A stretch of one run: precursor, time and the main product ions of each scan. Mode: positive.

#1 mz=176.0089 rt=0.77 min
strong (>30%): 97.995 101.001 107.074 116.925 132.085 138.928 156.958 157.957
medium (5-30%): 114.984

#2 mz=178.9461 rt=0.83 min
strong (>30%): 100.076 101.002

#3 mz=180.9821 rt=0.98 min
strong (>30%): 97.971 101.002 114.992 128.931 133.981 150.974 158.969

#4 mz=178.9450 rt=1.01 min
strong (>30%): 100.076 101.003

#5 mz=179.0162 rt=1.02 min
strong (>30%): 101.004 109.998
medium (5-30%): 101.285

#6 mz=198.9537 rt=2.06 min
strong (>30%): 135.946 156.962 176.970
medium (5-30%): 138.961

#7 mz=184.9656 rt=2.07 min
strong (>30%): 106.963 126.965 138.961 165.062
medium (5-30%): 98.955 120.954 130.946 148.037
weak (<5%): 159.914

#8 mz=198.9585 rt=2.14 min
strong (>30%): 138.947 138.963 156.965

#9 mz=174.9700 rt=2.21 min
strong (>30%): 156.964
medium (5-30%): 138.949 140.962

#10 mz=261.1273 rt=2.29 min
strong (>30%): 161.064 204.934 226.927 244.937

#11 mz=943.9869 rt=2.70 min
strong (>30%): 506.747 556.718 613.980 659.868 737.759 747.528 868.897 939.762
medium (5-30%): 467.457 486.803

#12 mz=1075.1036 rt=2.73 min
strong (>30%): 154.093 368.846 545.717 643.729 711.607 801.745
medium (5-30%): 790.619
weak (<5%): 373.832 997.837

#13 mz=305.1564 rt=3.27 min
strong (>30%): 101.059 151.003 185.111 194.902 263.181

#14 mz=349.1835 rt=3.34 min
strong (>30%): 349.184
medium (5-30%): 144.104 152.937 190.188 200.897 211.922 244.945 288.891 300.991 324.948

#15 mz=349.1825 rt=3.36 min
strong (>30%): 105.037 180.932 233.988 261.859 297.006 306.367 349.183
medium (5-30%): 245.928 247.923 249.924

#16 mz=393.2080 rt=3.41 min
strong (>30%): 149.019 393.209
medium (5-30%): 109.050 125.053 145.004 249.081 261.911 267.894 267.952 308.832

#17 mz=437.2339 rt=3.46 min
strong (>30%): 121.083 146.091 313.976 321.027 362.339 437.235
medium (5-30%): 147.115 220.952 316.386 333.332

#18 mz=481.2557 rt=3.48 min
strong (>30%): 185.149 188.922 228.837 313.959 321.052 336.048 363.108 375.331 419.691 423.266

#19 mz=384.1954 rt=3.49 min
strong (>30%): 165.052
medium (5-30%): 102.942 121.028 166.063 173.071 179.026 181.886 234.899 273.947

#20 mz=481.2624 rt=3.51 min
strong (>30%): 107.964 211.980 262.072 304.867 345.043 370.213 481.267
medium (5-30%): 159.029 164.919 384.166

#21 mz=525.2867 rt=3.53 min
strong (>30%): 525.292
medium (5-30%): 155.049 294.904 334.936 375.215 392.836 443.791 484.298 496.764 523.295

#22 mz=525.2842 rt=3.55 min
strong (>30%): 321.031 368.082 412.209 523.268 525.286
medium (5-30%): 241.924 301.274 308.363 395.768 467.095

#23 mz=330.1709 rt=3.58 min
strong (>30%): 133.084 137.059 222.912
medium (5-30%): 132.918 137.016 148.078 182.940 222.867 258.984 284.114

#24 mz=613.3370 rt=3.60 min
strong (>30%): 135.004 206.101 268.925 313.787 352.825 363.883 396.883 485.175 508.788 613.341

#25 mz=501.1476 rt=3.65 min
strong (>30%): 140.092 156.958 178.991 262.071 301.136 315.033 319.126 322.874 389.113 416.854

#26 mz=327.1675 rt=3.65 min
strong (>30%): 165.054 166.828 179.111 189.911 275.082
medium (5-30%): 105.928 184.941 186.887 201.027 203.072

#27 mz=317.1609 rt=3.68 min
strong (>30%): 158.921 160.088 161.089 231.891 315.176
medium (5-30%): 196.015 240.854 275.045

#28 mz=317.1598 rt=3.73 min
strong (>30%): 160.086
medium (5-30%): 101.947 116.908 128.922 143.059 150.058 179.991 209.956 266.950 275.108

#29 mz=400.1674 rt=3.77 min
strong (>30%): 108.094 132.077 135.100 136.116 177.139 177.177 178.144 202.139 233.093 239.087

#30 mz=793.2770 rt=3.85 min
strong (>30%): 149.997 185.108 210.103 247.018 406.176 411.127 431.119 509.137 531.807 538.913

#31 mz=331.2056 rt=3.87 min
strong (>30%): 229.082 250.081 261.132 297.277 304.909 306.012
medium (5-30%): 123.148

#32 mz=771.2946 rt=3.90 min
strong (>30%): 163.123 165.054 205.079 386.155
medium (5-30%): 120.080 146.094 164.129 275.049 387.154 558.043

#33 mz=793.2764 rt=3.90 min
strong (>30%): 185.104 210.101 246.020 408.135
medium (5-30%): 165.056 211.104 247.019 264.031 409.137 410.133

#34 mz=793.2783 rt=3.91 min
strong (>30%): 185.107 210.099 211.106 246.020 264.034 408.135 409.143
medium (5-30%): 160.940 165.057 186.111

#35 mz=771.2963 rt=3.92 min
strong (>30%): 163.121 165.056 205.081 386.153
medium (5-30%): 107.962 119.927 164.128 166.057 167.062 352.156

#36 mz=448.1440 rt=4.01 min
strong (>30%): 142.042 182.074 225.116 250.110
medium (5-30%): 144.038 183.081 184.068 226.116 227.111 251.114

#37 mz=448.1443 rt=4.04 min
strong (>30%): 142.041 165.054 182.072 184.073 225.116 227.113 250.106
medium (5-30%): 146.099 185.082 251.114

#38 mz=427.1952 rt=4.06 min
strong (>30%): 163.123 164.125 165.055
medium (5-30%): 137.055 164.942 166.060 189.100 276.150 317.932 425.251

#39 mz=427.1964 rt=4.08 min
strong (>30%): 165.056
medium (5-30%): 112.937 118.075 120.047 120.080 146.103 163.120 189.101 278.094 360.436

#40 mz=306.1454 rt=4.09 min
strong (>30%): 104.047 119.061 140.998 147.055 149.051 154.944 156.943 175.045 219.104 260.132

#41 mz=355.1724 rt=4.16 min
strong (>30%): 137.061
medium (5-30%): 109.060 122.039 122.047 129.078 131.044 138.064 160.051 165.054 175.078

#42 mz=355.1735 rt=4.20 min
strong (>30%): 137.059 138.065
medium (5-30%): 109.064 123.038 175.077 187.072 217.076 219.090 268.947 355.175

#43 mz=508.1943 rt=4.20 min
strong (>30%): 95.087 102.071 154.091 250.182 252.143 317.113 335.038 349.112 350.924 360.383

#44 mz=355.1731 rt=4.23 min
strong (>30%): 137.059
medium (5-30%): 99.133 107.047 109.065 122.035 129.073 136.995 175.076 225.092 255.101

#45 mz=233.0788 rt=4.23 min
strong (>30%): 103.054 120.084 145.064 160.088 162.091 166.012 174.012 174.073 175.080 198.927

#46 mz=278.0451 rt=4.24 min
strong (>30%): 137.058 175.076 220.075
medium (5-30%): 160.023 160.990 171.019 178.053 198.930 235.027 252.037

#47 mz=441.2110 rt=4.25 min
strong (>30%): 165.055 189.101
medium (5-30%): 112.999 121.079 122.044 137.057 138.069 163.936 166.058 287.696

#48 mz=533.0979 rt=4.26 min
strong (>30%): 278.046 279.047 396.685 444.484
medium (5-30%): 129.051 162.850 236.905 253.049 363.933 383.103

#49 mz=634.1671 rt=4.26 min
strong (>30%): 160.981 278.045 279.047
medium (5-30%): 117.046 215.122 280.044 451.456 519.161 519.951 525.302

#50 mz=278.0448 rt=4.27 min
strong (>30%): 107.016 117.072 122.037 165.057 175.014 175.069 178.055 184.009 201.058 216.007

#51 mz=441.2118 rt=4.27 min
strong (>30%): 163.121 165.054
medium (5-30%): 109.027 120.079 120.093 138.059 166.057 189.104 302.070 439.212

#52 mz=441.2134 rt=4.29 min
strong (>30%): 146.086 163.121 165.034 165.056 189.102 205.074 226.034 240.885 338.040 398.029

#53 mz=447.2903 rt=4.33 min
strong (>30%): 447.291
medium (5-30%): 189.103 191.125 202.126 208.069 293.085 309.102 323.955 402.242 404.441

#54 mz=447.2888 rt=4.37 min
strong (>30%): 107.082 137.058 161.099 187.031 208.917 227.002 229.033 249.993 271.893 381.969

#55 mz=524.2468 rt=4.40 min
strong (>30%): 120.080 128.960 134.996 141.102 147.058 166.086 175.051 258.930 341.937 344.884

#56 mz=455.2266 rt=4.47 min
strong (>30%): 120.079 163.120 165.053 166.058 189.102 232.109
medium (5-30%): 121.081 124.051 190.116 231.846

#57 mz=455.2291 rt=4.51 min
strong (>30%): 99.034 120.079 146.089 147.054 148.054 192.080 261.112 261.141 286.794 380.139

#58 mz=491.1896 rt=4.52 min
strong (>30%): 187.053 228.970 236.165 250.188 298.971 327.132 328.134 341.827 348.174 406.716

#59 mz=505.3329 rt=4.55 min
strong (>30%): 505.335
medium (5-30%): 177.021 177.121 242.008 292.124 300.073 384.904 387.247 391.902 477.198

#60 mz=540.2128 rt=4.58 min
strong (>30%): 216.047
medium (5-30%): 109.104 132.043 186.091 200.125 234.057 244.038 261.991 262.054 485.074

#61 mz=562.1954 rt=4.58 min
strong (>30%): 147.094 208.074 234.146 241.890 242.076 243.085 383.212 453.314 470.160 471.178

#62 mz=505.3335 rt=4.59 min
strong (>30%): 505.334
weak (<5%): 139.048 226.046 227.056 252.156 274.894 297.826 330.019 379.240 489.305

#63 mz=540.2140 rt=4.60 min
strong (>30%): 216.044 234.056 235.062 262.054 263.059 297.165 347.131 434.938
medium (5-30%): 120.083 217.048

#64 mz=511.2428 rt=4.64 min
strong (>30%): 123.049 130.085 184.092 215.094 241.154 243.099 253.156 326.180 354.171 511.236

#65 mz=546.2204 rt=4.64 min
strong (>30%): 111.050 165.051 188.065 215.101 305.142 338.871 373.206 398.202 454.946 526.184

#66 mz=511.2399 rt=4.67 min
strong (>30%): 156.062 184.088 241.154 243.107 259.949 268.122 281.153 282.165 354.171 364.141

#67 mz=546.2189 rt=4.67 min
strong (>30%): 140.141 165.057 188.023 188.072 228.904 251.136 311.099 319.069 398.190 457.042

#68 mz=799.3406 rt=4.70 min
strong (>30%): 400.176 401.180
medium (5-30%): 112.080 128.072 130.087 171.086 230.096 243.100 271.099 354.177

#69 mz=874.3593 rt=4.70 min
strong (>30%): 475.196
medium (5-30%): 188.068 282.125 328.130 476.197 477.192 491.151
weak (<5%): 260.141 400.181

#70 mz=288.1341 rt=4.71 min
strong (>30%): 119.058 147.054
medium (5-30%): 105.069 120.065 121.069 148.061 188.023 190.011 204.036 205.029

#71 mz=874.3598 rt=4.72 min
strong (>30%): 475.197 476.201
medium (5-30%): 188.069 328.128 329.131 477.201
weak (<5%): 282.120 283.130 472.176

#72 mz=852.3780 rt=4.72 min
strong (>30%): 260.140 288.136
medium (5-30%): 175.048 192.078 259.144 261.144 289.137 305.151
weak (<5%): 147.055 176.058

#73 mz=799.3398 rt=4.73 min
strong (>30%): 400.177
medium (5-30%): 128.069 130.086 243.103 401.180
weak (<5%): 142.089 215.105 230.092 244.106 402.183

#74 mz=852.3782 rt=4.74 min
strong (>30%): 192.078 260.140 288.135
medium (5-30%): 175.064 205.079 232.141 261.138 305.153 519.160 641.171

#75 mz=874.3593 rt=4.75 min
strong (>30%): 475.195 476.196
medium (5-30%): 188.071 189.069 247.874 282.110 327.131 446.806 494.216 502.873

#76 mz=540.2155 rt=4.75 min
strong (>30%): 186.093 216.052 234.057
medium (5-30%): 132.045 164.018 235.066 262.055 297.160 347.137 456.139

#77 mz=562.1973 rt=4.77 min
strong (>30%): 242.075 285.135 302.955 415.135 544.171
medium (5-30%): 109.102 243.078 283.139 311.081 461.152

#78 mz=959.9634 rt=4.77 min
strong (>30%): 250.185 267.103 328.134 475.197 476.183 476.223 477.198 528.147 577.739 804.791

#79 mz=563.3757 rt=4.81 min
strong (>30%): 563.375
weak (<5%): 205.008 250.182 343.024 357.028 383.168 389.262 405.261 512.727 522.117

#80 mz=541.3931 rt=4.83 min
strong (>30%): 110.037 131.080 186.091 191.053 234.065 264.057 370.040 454.411 484.162 523.114

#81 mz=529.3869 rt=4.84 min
strong (>30%): 160.087
medium (5-30%): 120.078 123.116 140.140 161.089 250.175 255.161 259.140 373.071 529.384

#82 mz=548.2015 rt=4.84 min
strong (>30%): 389.125 390.128 391.127
medium (5-30%): 123.115 322.205 353.145 354.153 379.189 408.967 466.119

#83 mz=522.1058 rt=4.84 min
strong (>30%): 160.087
medium (5-30%): 97.098 120.082 220.086 228.075 260.026 281.991 420.066 436.982 506.137

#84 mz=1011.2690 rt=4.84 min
strong (>30%): 526.213 528.126
medium (5-30%): 160.032 160.087 366.275 395.856 506.133 526.099 531.130 795.973

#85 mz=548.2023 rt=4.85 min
strong (>30%): 389.125 390.122 391.123
medium (5-30%): 101.858 222.885 390.076 393.014 399.186 419.092 522.095

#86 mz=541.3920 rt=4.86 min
strong (>30%): 104.048 132.040 164.020 186.088 187.096 234.061 260.144 262.052 352.930 394.052

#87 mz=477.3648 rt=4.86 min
strong (>30%): 250.178
medium (5-30%): 96.089 101.057 212.868 215.989 238.036 249.155 251.181 330.106 475.287

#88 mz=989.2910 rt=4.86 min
strong (>30%): 241.974 250.175 286.053 365.274 395.247 500.102 506.143 507.150 528.139 530.138

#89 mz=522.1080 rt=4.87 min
strong (>30%): 160.086
medium (5-30%): 120.079 132.831 269.097 298.895 331.170 342.810 379.019 386.069 426.828

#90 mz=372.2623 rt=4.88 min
strong (>30%): 104.861 120.081 146.019 162.098 170.918 179.959 190.092 208.107 290.193 324.332

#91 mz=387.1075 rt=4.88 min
strong (>30%): 118.942 148.044 294.053 311.056 311.099 324.780 355.078 357.059 372.088 387.106

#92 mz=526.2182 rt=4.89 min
strong (>30%): 118.052 160.087 214.929 228.065 342.048 343.010 358.060 359.032 373.064 480.797

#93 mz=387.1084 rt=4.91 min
strong (>30%): 149.044 177.053 178.064 188.061 219.033 233.063 281.043 329.093 342.072 387.104

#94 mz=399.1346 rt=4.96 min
strong (>30%): 102.851 106.028 135.052 139.111 159.002 165.057 197.023 201.083 286.045 394.665

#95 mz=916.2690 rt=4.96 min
strong (>30%): 433.118 434.117 472.064 506.144 507.138 677.970
medium (5-30%): 432.853 454.930 781.948 842.321

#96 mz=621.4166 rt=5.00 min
strong (>30%): 621.421
medium (5-30%): 157.185 207.077 219.210 220.083 314.277 394.108 415.802 472.107 591.150

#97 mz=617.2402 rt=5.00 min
strong (>30%): 357.089 358.131 470.254 617.241
medium (5-30%): 267.825 341.867 415.031 471.160 472.181 488.591

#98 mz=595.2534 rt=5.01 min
strong (>30%): 218.061
medium (5-30%): 107.968 120.089 166.084 201.990 215.089 219.062 262.049 309.035 331.913

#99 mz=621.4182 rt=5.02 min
strong (>30%): 621.417
weak (<5%): 133.088 135.008 225.125 255.906 399.143 408.303 442.930 513.349 580.374

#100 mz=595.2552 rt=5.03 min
strong (>30%): 120.080 159.027 166.082 191.111 218.063 219.066 231.068 237.128 246.058 331.137

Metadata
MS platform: maXis
Run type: standard
Material: natural product library compound MLS001146619
Method: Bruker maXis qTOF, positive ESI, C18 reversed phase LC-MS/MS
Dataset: NIH Natural Products Library
